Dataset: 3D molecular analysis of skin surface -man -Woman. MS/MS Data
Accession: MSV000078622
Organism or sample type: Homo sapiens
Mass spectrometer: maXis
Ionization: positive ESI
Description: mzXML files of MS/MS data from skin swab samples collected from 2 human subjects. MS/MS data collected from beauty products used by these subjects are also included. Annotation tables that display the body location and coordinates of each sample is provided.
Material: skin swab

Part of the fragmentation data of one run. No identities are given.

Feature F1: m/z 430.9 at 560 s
big peaks: 227.0 | mid-size peaks: 126.6	133.2	160.0	429.3 | small peaks: 99.8	207.4	224.9	227.0	294.9	320.9	421.7	429.3	431.2

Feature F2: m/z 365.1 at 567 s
big peaks: 365.1 | mid-size peaks: 81.2	159.0	226.9	363.2 | small peaks: 75.5	84.3	122.9	160.0	160.7	175.5	182.4	195.3	229.0	243.1	269.2	295.1	298.4	323.2	331.3	360.5	363.5

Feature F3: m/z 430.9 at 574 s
big peaks: 227.0 | mid-size peaks: 87.7	91.0	92.0	140.3	159.0	212.2	226.1	226.6	293.1	294.9	360.2	428.7	429.2	429.3 | small peaks: 92.3	187.5	362.9	365.1	386.9	427.4	430.9

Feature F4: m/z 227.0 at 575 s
big peaks: 159.0 | mid-size peaks: 76.5	113.0	113.8	115.0	125.4	146.1	161.1	162.0	195.1	225.1	225.1	225.1	226.9

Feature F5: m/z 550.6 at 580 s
big peaks: 550.6 | small peaks: 191.0	198.5	217.1	220.9	223.1	298.4	324.0	341.8	484.9	492.8	503.1	504.0	513.4	518.3	519.9	541.3	547.3	548.3	548.4	550.7	550.9

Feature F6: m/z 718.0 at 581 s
big peaks: 715.5	718.0 | mid-size peaks: 107.2	159.0	227.0	245.0	337.1	582.9	597.4	648.5	681.4	685.5	686.1	688.5	689.0	705.6	714.5	715.0	715.1	716.2	716.5	718.1

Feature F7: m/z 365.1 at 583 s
big peaks: 159.0	365.1 | mid-size peaks: 227.0 | small peaks: 105.0	108.9	135.6	153.4	173.0	173.5	207.7	228.0	235.2	243.1	248.0	251.1	265.2	325.1	341.8	342.8	363.2	363.4	365.2

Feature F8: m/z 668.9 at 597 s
big peaks: 159.0	201.6	226.8	226.9	259.2	311.3	362.9	430.9	666.5	667.0	668.6 | mid-size peaks: 134.0	228.0	245.6	289.0	329.2	334.0	423.1	431.9	662.5	666.8	669.1

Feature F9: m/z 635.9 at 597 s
big peaks: 227.0	362.9	430.9	498.9	566.9 | mid-size peaks: 123.3	159.0	229.0	343.0	431.9	471.9	499.9	567.9	593.7	612.1	623.6	633.5	635.9 | small peaks: 84.7	151.4	591.9	633.5

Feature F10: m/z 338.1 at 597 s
big peaks: 103.2	159.7	235.1	252.3	336.0	338.1 | mid-size peaks: 100.5	135.0	142.6	338.2

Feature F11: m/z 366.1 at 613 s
big peaks: 159.0	221.0	232.9	336.9	344.9	366.1	366.3
